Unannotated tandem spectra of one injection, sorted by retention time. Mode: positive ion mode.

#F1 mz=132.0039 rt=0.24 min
mz,intensity
126.9624,1
125.9611,9
123.0243,4
122.0194,100
115.9644,6
113.9638,42
108.9585,9
107.9504,7
99.0033,52
98.0083,6
97.0095,17
90.9477,38
90.9042,6
89.9409,4
89.0020,6
88.0225,6
88.0043,15
86.0966,6
84.9604,2
74.9384,3
72.9374,69
71.9296,5

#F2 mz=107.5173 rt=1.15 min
mz,intensity
97.0092,15
95.0117,17
91.0553,1
88.0052,9
87.0045,2
86.0065,100
85.0078,5
81.0708,2
81.0455,1
81.0341,1
79.0551,4
78.9978,2
77.0020,5
72.9379,2
67.9352,13
67.0551,5
56.9658,5

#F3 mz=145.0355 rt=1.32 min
mz,intensity
129.1404,2
124.0150,4
123.9645,6
123.0230,3
122.0194,100
121.9663,17
120.9822,2
119.9767,1
118.9676,4
118.0661,1
112.1122,3
104.0098,2
103.9563,1
102.9703,4
100.0225,2
97.0077,6
84.9598,16
72.0811,11
62.9294,2
56.9657,1

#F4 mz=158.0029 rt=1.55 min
mz,intensity
153.9559,13
149.9852,2
146.9615,26
135.9456,15
131.9744,12
128.9509,31
125.9612,9
125.0027,100
114.9719,2
113.9638,20
108.9583,2
107.9505,4
106.9920,33
105.9348,2
97.0076,36
95.0865,2
90.9477,9
88.9684,7
78.9979,5
72.9374,7
57.0703,2
55.9349,25

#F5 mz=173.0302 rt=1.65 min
mz,intensity
156.1019,24
151.9387,3
150.0144,100
149.9628,4
149.9408,19
148.9789,23
139.0756,28
138.0928,4
132.0135,4
132.0051,15
131.9317,8
130.9675,6
128.1072,16
128.0184,9
122.0193,56
111.0806,16
107.9515,4
99.0042,10
90.9042,3
86.0067,8
83.0865,9
72.0453,4

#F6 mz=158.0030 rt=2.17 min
mz,intensity
153.9561,12
149.9850,2
146.9615,25
135.9456,12
131.9745,10
128.9509,28
125.9611,9
125.0027,100
114.9730,2
113.9638,13
108.9582,3
107.9505,5
106.9920,35
97.0076,36
95.0865,1
90.9477,7
88.9684,6
78.9971,6
73.9458,2
72.9374,7
57.0707,2
55.9349,24

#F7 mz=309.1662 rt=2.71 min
mz,intensity
309.1663,100
286.9351,4
86.0975,4

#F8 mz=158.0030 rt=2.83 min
mz,intensity
158.0047,2
153.9560,9
149.9868,3
146.9615,19
135.9457,15
131.9746,9
128.9509,26
125.9611,8
125.0027,100
117.9606,1
113.9639,9
108.9593,3
107.9505,5
106.9920,36
97.0077,41
90.9477,7
88.9684,6
78.9972,5
73.9457,2
72.9374,7
57.0707,2
55.9349,23

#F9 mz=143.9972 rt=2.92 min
mz,intensity
134.0144,2
122.0195,100
121.9664,71
120.9811,9
120.0238,5
116.9723,3
104.0096,1
103.9556,5
102.9704,14
97.0077,9
88.0233,13
84.9598,49
79.0181,15
70.0135,2
62.9295,9
56.9653,3

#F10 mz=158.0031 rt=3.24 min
mz,intensity
153.9560,11
149.9868,4
146.9615,25
135.9457,14
131.9745,13
128.9510,32
125.9613,9
125.0028,100
117.9605,2
114.9730,1
113.9640,11
108.9596,3
107.9504,4
106.9921,31
97.0077,40
90.9477,8
88.9685,7
78.9972,6
72.9374,7
72.0452,1
57.0707,3
55.9349,26

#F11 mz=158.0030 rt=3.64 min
mz,intensity
153.9560,13
149.9848,6
146.9614,26
135.9455,15
131.9744,16
128.9510,36
125.9612,10
125.0027,100
117.9595,5
115.9649,1
113.9638,14
108.9592,3
107.9518,5
106.9919,34
97.0076,43
90.9477,9
88.9684,8
78.9972,5
73.9457,1
72.9373,7
57.0707,4
55.9349,30

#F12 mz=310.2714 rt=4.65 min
mz,intensity
310.2707,67
293.1795,10
288.9305,2
255.1225,14
238.1192,9
237.1119,99
237.0903,5
210.1238,13
209.1173,100
191.1084,6
181.1245,2
181.0516,3
154.8885,2
153.0568,7
130.1311,2
125.0975,2
121.1021,2
111.0446,4
109.1020,2
107.0870,2
81.0704,2
57.0703,19

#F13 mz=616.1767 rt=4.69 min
mz,intensity
616.1768,100
559.1685,3
558.1664,23
557.1633,49
556.1692,1
544.1514,1
543.1464,1
500.1575,1
499.1530,5
498.1506,13
497.1445,1
470.1197,1

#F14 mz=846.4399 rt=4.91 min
mz,intensity
416.2155,4
415.2119,13
281.1379,4
147.0655,3
136.0842,3
135.0807,29
133.0650,2
129.0549,3
120.0890,9
119.0858,100
111.0443,1
107.0856,4
86.0965,1
85.0285,1
69.0338,3

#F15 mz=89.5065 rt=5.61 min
mz,intensity
88.0042,24
87.0041,100
86.0064,3
84.9456,1
77.9988,6
74.9979,2
73.9378,1
72.9373,39
72.0810,2
71.9405,1
71.9295,2
70.9421,1
57.9352,4
55.9349,5

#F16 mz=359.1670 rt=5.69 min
mz,intensity
359.1669,100
357.1516,11
229.0368,7
223.0293,6
213.0397,7
209.0293,6
192.9953,7
189.0064,7
168.9969,8
166.9790,6
164.9996,14
119.0857,7
105.0699,7
95.0854,9
93.0699,8
91.0541,8
90.9476,10
82.0652,7
81.0700,11
79.0544,6
72.9374,8
67.0546,9

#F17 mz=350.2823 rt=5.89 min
mz,intensity
333.2870,10
294.2144,12
293.2107,43
293.1814,2
221.2046,2
180.1467,16
179.1431,100
163.1491,2
135.1184,2
123.0806,24
121.1025,2
109.1026,7
109.0658,4
107.0865,5
95.0866,6
95.0610,2
93.0706,2
85.0769,2
83.0863,2
81.0708,2
70.0660,3
69.0705,2

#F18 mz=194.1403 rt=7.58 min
mz,intensity
194.1431,61
177.1138,70
153.1134,49
151.0998,38
150.1031,27
149.0825,34
138.1031,41
137.1077,28
136.0872,96
124.0873,34
123.0681,23
122.0727,22
112.0871,100
111.0918,93
110.0715,60
109.0763,31
97.0760,39
95.0604,31
85.0761,68
83.0605,33
70.0655,36
59.0609,32

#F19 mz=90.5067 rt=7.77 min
mz,intensity
89.0019,48
88.0042,100
87.0041,17
86.9412,3
84.9457,6
78.9988,2
77.9988,1
76.9330,1
74.9376,4
72.9373,8
59.9306,6
57.9352,14
56.9652,1
55.0421,2

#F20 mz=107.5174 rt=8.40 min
mz,intensity
97.0094,15
95.0116,17
94.0130,2
90.9487,3
88.9529,1
88.0043,9
87.0049,3
86.0065,100
85.0078,6
79.0547,2
77.0020,4
72.9375,5
71.9299,1
67.9352,27
67.0550,1
67.0298,1
56.9656,1

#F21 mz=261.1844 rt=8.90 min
mz,intensity
261.1846,100
237.9120,19
205.1237,8
183.9955,4
136.0637,8
116.0538,7
84.9607,5
81.9719,4
57.0707,18

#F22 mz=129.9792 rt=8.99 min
mz,intensity
125.9612,49
122.0194,41
120.0253,12
115.9655,9
113.9638,59
111.9698,4
108.9583,6
107.9505,29
99.0033,18
97.0095,62
96.0093,18
90.9477,22
90.9042,4
89.9399,17
88.9526,16
88.0043,38
87.0041,100
86.0074,4
78.9980,4
72.9374,44
71.9296,21
70.9427,4

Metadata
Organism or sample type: Mus musculus
MS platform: Q-Exactive
Preparation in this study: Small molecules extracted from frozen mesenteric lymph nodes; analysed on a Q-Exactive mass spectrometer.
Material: mesenteric lymph node
Genotype: LDLR knockout
Medium: high-fat diet
Title: Mouse Mesenteric Lymph Node Metabolites
Tags: Mouse, Lymph Node
Repository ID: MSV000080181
